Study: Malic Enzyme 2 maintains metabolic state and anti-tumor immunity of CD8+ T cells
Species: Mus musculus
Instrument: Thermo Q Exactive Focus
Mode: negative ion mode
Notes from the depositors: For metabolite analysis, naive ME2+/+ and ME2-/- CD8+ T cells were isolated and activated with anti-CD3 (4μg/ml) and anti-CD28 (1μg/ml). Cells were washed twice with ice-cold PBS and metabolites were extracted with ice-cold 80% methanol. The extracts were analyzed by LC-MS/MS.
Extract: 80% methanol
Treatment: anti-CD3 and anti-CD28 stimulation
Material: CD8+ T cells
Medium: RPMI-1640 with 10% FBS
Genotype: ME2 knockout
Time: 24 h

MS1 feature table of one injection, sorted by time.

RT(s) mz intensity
453 250.055 4.2e5
453 134.865 2.8e5
453 589.327 2.4e5
453 544.493 2.4e5
453 640.334 2.2e5
453 836.759 1.9e5
453 585.999 1.6e5
453 598.975 1.5e5
454 498.326 7.7e5
454 515.328 3.6e5
454 553.992 3.6e5
454 332.479 3.1e5
454 658.667 2.4e5
454 889.014 2.3e5
454 639.668 1.7e5
454 981.347 1.6e5
454 766.340 1.6e5
454 839.659 1.5e5
454 304.979 1.4e5
454 982.013 1.4e5
455 642.331 2.3e5
455 851.259 1.8e5
455 603.667 1.5e5
456 382.487 5.9e5
456 330.963 1.9e5
457 709.507 2.1e5
457 852.756 1.4e5
458 694.669 9.3e5
458 305.977 3.6e5
458 466.984 3.1e5
458 606.996 2.4e5
458 661.330 2.1e5
458 850.760 1.7e5
458 136.863 1.4e5
458 879.003 1.3e5
458 676.335 2.5e5
458 834.512 1.5e5
460 383.485 5.6e5
460 588.662 2.9e5
460 659.999 2.7e5
461 570.994 2.5e5
461 127.944 2.4e5
461 838.751 2.1e5
461 787.667 1.3e5
462 770.000 1.6e5
463 488.494 5.0e5
463 840.324 1.4e5
463 870.015 1.4e5
463 909.552 1.3e5
464 926.347 1.4e5
464 783.506 1.3e5
465 883.536 9.7e5
465 885.552 9.5e5
465 838.330 1.4e5
466 248.980 8.9e5
466 357.464 2.2e5
467 857.520 8.4e5
467 359.461 2.2e5
468 578.303 2.8e5
468 599.974 1.7e5
469 514.308 1.5e5
469 696.319 1.4e5
469 464.315 4.3e5
470 465.468 2.4e5
471 584.350 4.5e5
471 606.333 3.1e5
471 500.279 2.2e5
471 534.358 1.5e5
472 436.284 7.6e5
472 528.311 1.4e5
473 506.326 1.7e6
473 580.363 1.0e6
473 568.363 9.7e5
473 616.293 3.3e5
473 494.326 3.0e5
473 696.985 2.4e5
473 580.319 2.4e5
473 546.315 1.7e5
473 279.081 1.5e5
474 544.319 5.6e5
474 137.987 3.8e5
474 566.348 2.2e5
474 544.355 2.1e5
474 504.311 2.1e5
474 492.347 1.3e5
475 540.332 1.3e6
475 478.295 7.8e5
475 528.288 4.6e5
475 588.262 4.3e5
475 590.258 2.8e5
476 516.324 7.6e5
476 466.331 5.9e5
476 518.321 2.5e5
476 466.295 2.4e5
476 540.368 2.2e5
477 452.279 2.1e6
478 438.300 4.4e5
478 502.272 3.3e5
478 178.051 1.7e5
478 360.460 1.4e5
478 285.127 1.4e5
480 448.308 2.4e5
483 108.902 6.2e5
483 568.270 1.9e5
484 110.899 3.8e5
485 198.935 2.9e5
485 522.285 2.1e5
486 524.301 4.2e5
486 202.929 1.9e5
488 619.291 6.7e5
490 106.041 1.1e6
490 599.322 6.1e5
491 306.939 1.6e5
492 331.961 2.3e5
493 200.932 3.6e5
493 128.036 1.6e5
494 80.975 1.4e5
495 75.009 7.1e5
497 194.956 1.4e5
498 192.959 4.2e5
499 166.018 1.8e5
501 146.867 1.7e6
501 157.037 4.7e5
501 199.050 3.7e5
501 208.935 2.5e5
501 168.915 2.4e5
501 213.186 1.5e5
501 144.870 1.9e6
501 155.911 8.9e5
501 148.864 6.3e5
501 114.921 1.6e5
502 178.943 6.2e5
502 128.892 4.8e5
502 204.826 4.0e5
502 112.923 3.3e5
502 452.097 3.2e5
502 202.829 2.3e5
502 170.912 2.0e5
502 206.823 1.9e5
502 132.887 1.8e5
502 154.899 1.8e5
502 128.999 1.5e5
502 252.038 1.3e5
503 218.104 1.8e6
503 157.909 1.2e6
503 268.802 8.6e5
503 174.956 7.8e5
503 262.785 5.8e5
503 270.799 5.6e5
503 156.913 5.6e5
503 266.804 5.0e5
503 98.907 4.9e5
503 264.782 3.8e5
503 171.889 3.8e5
503 260.788 3.4e5
503 164.928 3.3e5
503 199.050 3.2e5
503 150.887 3.2e5
503 208.846 3.1e5
503 210.843 3.0e5
503 152.884 3.0e5
503 173.886 2.7e5
503 180.940 2.2e5
503 303.025 2.2e5
503 284.775 2.1e5
503 212.840 2.0e5
503 126.904 2.0e5
503 224.068 1.9e5
503 258.056 1.9e5
503 223.029 1.9e5
503 272.796 1.9e5
503 326.760 1.5e5
503 266.779 1.5e5
503 170.834 1.4e5
503 282.778 1.4e5
503 276.979 1.4e5
504 106.041 2.0e6
504 141.017 1.5e6
504 83.025 7.9e5
504 134.895 7.8e5
504 102.957 4.1e5
504 226.997 3.7e5
504 96.970 2.7e5
504 109.041 2.3e5
504 136.892 2.2e5
504 226.000 2.0e5
504 169.834 2.0e5
504 167.837 1.9e5
504 132.057 1.7e5
504 198.908 1.6e5
504 228.994 1.6e5
504 91.030 1.5e5
504 166.925 1.5e5
504 145.052 1.4e5
504 107.037 1.3e5
504 98.967 1.3e5
505 116.935 5.4e5
506 119.947 1.6e6
506 121.944 5.3e5
506 158.911 1.6e5
